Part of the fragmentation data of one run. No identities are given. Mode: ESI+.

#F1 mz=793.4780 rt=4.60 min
- 87.0390:13
- 89.0546:32
- 131.0664:12
- 133.0831:55
- 155.0962:24
- 165.0884:12
- 166.0886:13
- 175.0959:14
- 177.1092:45
- 221.1373:32
- 243.1511:20
- 247.2027:16
- 265.1627:17
- 291.2310:39
- 790.4677:56
- 790.9943:98
- 791.4933:93
- 793.4738:999

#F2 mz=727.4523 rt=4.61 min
- 87.0392:198
- 89.0544:576
- 131.0682:178
- 133.0826:999
- 155.0967:266
- 168.1050:144
- 177.1098:865
- 199.1239:421
- 221.1372:702
- 243.1523:354
- 247.2051:264
- 265.1633:292
- 291.2293:430
- 309.1895:148
- 335.2574:160
- 724.4236:384
- 724.9524:954
- 725.4577:920

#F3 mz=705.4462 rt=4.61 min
- 365.1363:999
- 366.1396:199

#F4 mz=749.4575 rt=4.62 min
- 87.0398:17
- 89.0543:42
- 131.0646:16
- 133.0834:77
- 177.1102:73
- 199.1248:14
- 221.1372:42
- 243.1489:26
- 247.2050:23
- 265.1640:19
- 291.2309:36
- 707.2948:12
- 716.4447:12
- 738.4551:15
- 746.4343:36
- 746.9681:127
- 747.4702:92
- 749.4479:999

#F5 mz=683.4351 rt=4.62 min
- 87.0388:170
- 89.0544:472
- 121.0609:227
- 131.0666:180
- 133.0831:999
- 155.0965:361
- 165.0874:193
- 177.1109:919
- 199.1244:287
- 221.1386:453
- 243.1496:330
- 247.2046:243
- 265.1657:233
- 291.2317:513
- 365.1355:189
- 680.3977:395
- 680.9235:467
- 681.4283:342

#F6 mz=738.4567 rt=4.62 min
- 89.0548:727
- 133.0824:999
- 144.0740:342
- 166.0876:457
- 177.1106:554
- 188.1019:335
- 210.1147:277
- 232.1303:255
- 247.2059:365
- 254.1426:386
- 291.2350:394
- 298.1675:248
- 407.2023:256
- 451.2298:348
- 495.2599:245
- 735.4252:403
- 735.9270:341
- 738.4584:614

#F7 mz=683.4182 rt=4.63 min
- 85.0963:13
- 89.0549:37
- 133.0829:74
- 155.0963:17
- 165.0889:18
- 177.1104:84
- 199.1247:33
- 221.1370:50
- 243.1500:28
- 247.2043:19
- 265.1646:24
- 291.2315:39
- 365.1355:16
- 366.1391:15
- 680.3991:40
- 680.9278:92
- 681.4318:68
- 683.4086:999

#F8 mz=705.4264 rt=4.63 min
- 89.0557:28
- 133.0827:81
- 177.1102:55
- 221.1354:29
- 291.2332:27
- 365.1361:799
- 366.1402:146
- 702.4102:30
- 702.9435:95
- 703.4442:67
- 705.4217:999

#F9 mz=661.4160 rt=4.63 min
- 85.0966:185
- 87.0389:175
- 89.0543:524
- 121.0608:178
- 133.0826:999
- 155.0956:267
- 165.0889:239
- 177.1113:661
- 199.1239:287
- 221.1373:480
- 243.1518:289
- 247.2032:179
- 265.1646:246
- 291.2311:384
- 365.1367:424
- 658.3878:403
- 658.9139:733
- 659.4153:608

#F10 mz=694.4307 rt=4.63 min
- 89.0554:697
- 133.0827:999
- 144.0741:352
- 166.0879:420
- 177.1105:433
- 188.0993:350
- 210.1146:350
- 232.1285:303
- 247.2040:319
- 254.1430:507
- 276.1540:386
- 291.2322:351
- 311.2057:363
- 407.2037:254
- 451.2283:228
- 691.3953:521
- 691.8972:394
- 692.3994:265

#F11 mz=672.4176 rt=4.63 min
- 89.0538:634
- 133.0822:999
- 144.0741:259
- 166.0878:420
- 177.1113:618
- 188.1017:412
- 210.1158:394
- 232.1294:563
- 247.2064:320
- 254.1420:306
- 291.2336:470
- 311.2029:307
- 333.2177:361
- 407.2048:334
- 451.2312:283
- 669.3810:722
- 669.8842:452
- 672.4203:335

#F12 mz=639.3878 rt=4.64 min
- 87.0395:10
- 89.0551:41
- 121.0629:10
- 133.0822:60
- 155.0973:17
- 165.0881:17
- 177.1104:44
- 199.1245:15
- 221.1374:31
- 243.1515:18
- 247.2047:17
- 265.1629:14
- 291.2306:23
- 628.3880:11
- 636.3730:31
- 636.9029:47
- 637.4023:35
- 639.3827:999

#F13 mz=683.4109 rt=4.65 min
- 89.0551:28
- 133.0827:38
- 165.0906:18
- 177.1108:37
- 188.1001:14
- 199.1264:20
- 221.1370:22
- 243.1530:17
- 247.2049:13
- 265.1662:15
- 291.2330:21
- 365.1320:15
- 366.1401:16
- 672.4206:12
- 680.4018:30
- 680.9291:77
- 681.4308:57
- 683.4080:999

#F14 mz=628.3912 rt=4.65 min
- 89.0552:664
- 133.0830:999
- 144.0737:304
- 166.0884:435
- 177.1104:653
- 188.1015:404
- 210.1138:333
- 221.1398:231
- 247.2036:383
- 254.1416:297
- 291.2318:545
- 311.2040:480
- 333.2165:230
- 451.2326:472
- 495.2573:271
- 625.3568:657
- 625.8592:258
- 628.3930:292

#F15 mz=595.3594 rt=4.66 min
- 85.0969:12
- 89.0546:34
- 121.0623:19
- 133.0828:59
- 155.0951:22
- 165.0899:17
- 177.1104:48
- 199.1248:23
- 221.1367:23
- 243.1526:10
- 247.2044:16
- 291.2334:18
- 584.3638:14
- 592.3463:32
- 592.8500:24
- 592.8766:27
- 593.3810:31
- 595.3561:999

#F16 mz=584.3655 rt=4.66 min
- 85.0969:371
- 89.0543:766
- 133.0829:999
- 144.0738:350
- 166.0892:442
- 177.1098:555
- 188.1014:413
- 210.1159:540
- 232.1290:426
- 247.2049:360
- 254.1440:227
- 276.1547:224
- 289.1906:260
- 291.2315:355
- 311.1987:312
- 451.2312:397
- 581.3298:789
- 582.3339:382

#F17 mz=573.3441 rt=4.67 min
- 87.0392:15
- 89.0549:37
- 124.0790:14
- 133.0819:62
- 155.0966:21
- 165.0876:15
- 177.1102:67
- 199.1254:19
- 221.1366:39
- 247.2038:21
- 291.2316:20
- 562.3497:15
- 570.3341:37
- 570.8361:23
- 570.8636:21
- 571.0021:16
- 571.3594:23
- 573.3428:999

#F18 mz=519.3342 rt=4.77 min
- 517.3713:999
- 519.3323:474

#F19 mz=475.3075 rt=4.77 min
- 133.0816:33
- 473.3453:999
- 475.3058:421

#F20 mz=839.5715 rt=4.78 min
- 177.1098:5
- 835.6199:12
- 836.6229:8
- 837.5586:8
- 837.6213:5
- 839.5699:999

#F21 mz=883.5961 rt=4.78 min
- 879.6490:11
- 880.6521:7
- 881.5692:9
- 883.5950:999

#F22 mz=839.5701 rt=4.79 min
- 835.6301:12
- 836.6152:10
- 839.5693:999

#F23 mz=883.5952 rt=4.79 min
- 879.6436:16
- 880.6444:5
- 883.5961:999

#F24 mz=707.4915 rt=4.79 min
- 705.4760:30
- 707.4908:999

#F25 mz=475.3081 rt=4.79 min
- 89.0545:42
- 133.0828:35
- 473.3449:999
- 475.3064:684

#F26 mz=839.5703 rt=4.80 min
- 835.6172:7
- 836.6271:5
- 839.5694:999

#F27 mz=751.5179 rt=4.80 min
- 749.5010:5
- 751.5177:999

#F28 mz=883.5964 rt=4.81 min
- 879.6430:11
- 883.5959:999

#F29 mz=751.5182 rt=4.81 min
- 751.5184:999

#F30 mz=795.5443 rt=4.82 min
- 791.5945:8
- 795.5443:999

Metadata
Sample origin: Homo sapiens
Acquired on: maXis
Run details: material: skin; clinical group: healthy
Study: DrugMetabolism
